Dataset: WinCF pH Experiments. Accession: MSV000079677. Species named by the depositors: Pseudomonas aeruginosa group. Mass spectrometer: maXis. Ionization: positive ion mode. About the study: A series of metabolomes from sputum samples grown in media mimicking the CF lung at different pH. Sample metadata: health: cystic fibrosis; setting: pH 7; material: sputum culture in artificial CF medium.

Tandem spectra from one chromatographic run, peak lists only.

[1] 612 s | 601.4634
101.072  25
120.081  11
124.086  16
287.282  13
295.086  11
311.304  12
337.276  11
375.211  16
389.281  11
389.352  11
463.399  12
536.489  11
598.636  13
601.464  100

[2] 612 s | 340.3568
79.052  8
81.067  6
88.075  15
91.054  7
93.069  7
96.083  9
112.091  6
124.997  9
178.169  7
184.074  9
236.230  6
284.294  13
294.155  6
340.359  100

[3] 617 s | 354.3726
93.068  11
95.083  13
124.999  15
154.093  11
155.087  12
170.070  12
182.096  12
184.076  21
211.169  12
284.295  46
285.295  19
310.310  11
312.333  12
354.373  100

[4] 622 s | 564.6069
102.133  14
127.088  15
137.135  15
139.149  18
245.196  15
264.268  30
268.294  20
282.278  16
282.316  24
310.305  16
414.229  15
425.402  41
561.382  17
564.608  100

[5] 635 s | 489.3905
121.071  54
121.109  59
163.111  66
189.055  53
232.085  51
361.307  60
405.340  58
444.348  59
486.435  59
486.514  60
487.372  83
487.412  64
487.512  54
489.396  100

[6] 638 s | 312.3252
84.078  9
106.069  13
110.061  12
135.105  11
148.090  11
170.887  10
173.074  13
210.101  9
213.100  10
228.098  9
252.141  11
268.265  9
294.316  10
312.324  100

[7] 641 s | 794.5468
86.094  14
130.158  45
132.102  17
184.074  98
185.073  36
186.074  23
495.262  30
551.329  51
552.321  20
607.386  75
608.392  26
651.537  25
663.452  100
664.454  44

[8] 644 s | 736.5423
125.001  6
126.106  6
132.109  8
173.085  6
184.074  100
185.076  13
231.150  6
268.283  9
495.280  6
496.553  6
551.318  11
663.454  19
733.574  7
734.559  11

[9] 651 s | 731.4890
83.082  3
184.073  44
337.266  4
338.275  4
392.294  5
489.490  3
607.410  5
685.431  12
686.244  4
686.439  100
687.441  97
688.443  33
704.456  3
729.331  5

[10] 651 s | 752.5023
89.106  15
184.074  100
185.076  13
361.277  9
495.264  12
496.268  12
551.326  35
552.337  23
607.393  68
609.394  12
663.453  51
664.457  26
665.456  15
685.436  14

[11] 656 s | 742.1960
80.048  25
83.057  37
147.064  23
184.072  43
299.061  58
415.036  26
602.516  33
603.529  34
605.547  42
607.387  42
663.451  27
738.547  100
739.546  100
740.545  30

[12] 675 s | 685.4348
122.111  15
125.130  15
183.208  15
211.235  19
225.042  16
264.269  24
355.068  36
373.076  15
547.471  40
573.598  16
608.396  17
682.591  15
682.624  20
685.430  100

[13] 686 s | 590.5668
107.087  15
123.115  15
124.088  27
187.152  15
307.308  33
308.296  100
309.295  14
325.323  49
337.273  18
427.181  19
545.468  15
587.550  15
588.464  19
590.561  31

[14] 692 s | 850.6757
148.982  10
184.073  13
225.040  11
227.205  11
355.071  21
357.070  10
359.024  11
372.097  16
373.073  13
430.085  11
445.122  11
510.561  11
794.595  28
850.676  100

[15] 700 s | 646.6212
130.086  13
195.142  14
231.123  13
252.265  24
264.267  100
264.330  13
282.284  13
473.358  14
530.311  13
587.517  13
643.682  18
644.528  14
644.611  29
646.619  35

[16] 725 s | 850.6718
86.093  6
97.078  9
184.071  6
227.194  6
411.163  6
495.578  6
497.558  6
516.400  6
549.484  10
575.501  11
661.609  12
750.598  9
794.580  11
850.671  100

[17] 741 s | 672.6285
86.099  13
137.072  17
166.092  14
169.123  16
181.119  17
182.137  13
250.305  15
283.274  15
301.145  13
311.253  13
391.277  14
536.583  14
670.620  22
672.627  100

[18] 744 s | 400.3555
100.072  9
117.969  11
132.101  17
149.137  8
172.134  10
184.076  8
199.991  8
215.101  10
260.210  8
289.145  9
296.292  10
310.180  8
316.231  8
400.359  100

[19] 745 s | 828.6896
52.946  9
184.073  100
252.270  19
264.268  26
265.271  16
339.277  13
493.447  8
630.614  22
630.811  8
631.621  16
632.632  17
648.622  14
766.587  8
825.648  9

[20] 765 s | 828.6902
149.861  9
184.073  100
185.074  18
203.135  8
210.095  8
247.235  8
264.267  10
265.274  12
282.277  10
367.392  8
487.175  8
630.627  15
648.622  9
649.651  11

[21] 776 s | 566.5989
252.274  30
254.285  36
264.266  23
270.290  22
282.278  44
282.315  32
284.292  46
286.306  27
452.415  23
464.515  24
508.548  50
520.573  43
521.581  22
564.511  100

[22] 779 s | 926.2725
223.065  18
285.013  20
299.063  19
355.071  100
356.075  16
357.066  23
359.030  25
371.101  47
372.103  40
373.099  28
415.040  17
429.091  38
445.125  37
446.126  32

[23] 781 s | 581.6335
118.103  17
132.100  24
254.289  30
255.286  20
264.269  100
265.268  23
282.282  24
282.314  37
283.317  19
502.483  17
520.508  19
536.573  52
578.658  17
579.529  18

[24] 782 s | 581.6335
97.100  17
118.088  14
252.266  32
264.270  100
265.271  26
282.280  38
282.318  20
298.306  15
492.546  21
520.587  14
521.514  26
536.576  38
537.585  21
538.586  43

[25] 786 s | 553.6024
254.282  11
270.275  7
282.316  7
283.264  9
286.309  5
296.332  6
311.297  5
359.027  5
492.550  7
508.545  100
509.549  70
510.551  14
550.625  33
551.626  37

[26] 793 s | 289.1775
84.042  13
118.088  13
124.088  100
125.074  17
125.092  17
131.056  16
148.087  48
149.075  16
150.066  19
163.074  14
164.091  13
166.096  31
175.066  12
190.090  17

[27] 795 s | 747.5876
125.039  4
163.148  5
184.074  100
185.077  10
204.089  6
226.135  7
267.267  7
283.287  8
466.547  5
603.534  5
605.549  24
606.558  23
607.563  5
747.589  4

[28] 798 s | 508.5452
184.074  7
213.152  8
240.040  7
256.265  13
257.198  7
257.274  7
258.278  7
282.317  8
284.318  9
386.240  7
489.270  10
492.547  13
493.566  9
508.545  100

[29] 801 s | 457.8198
86.095  22
90.974  20
93.070  24
161.011  20
184.073  100
184.105  23
185.080  25
263.081  21
264.265  22
289.151  20
293.150  20
294.151  20
337.191  20
338.171  21

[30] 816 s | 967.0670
136.070  13
160.002  11
246.954  11
323.905  14
450.811  11
453.384  13
622.045  12
711.767  12
778.774  13
793.722  13
922.011  100
922.185  17
922.995  17
924.039  16
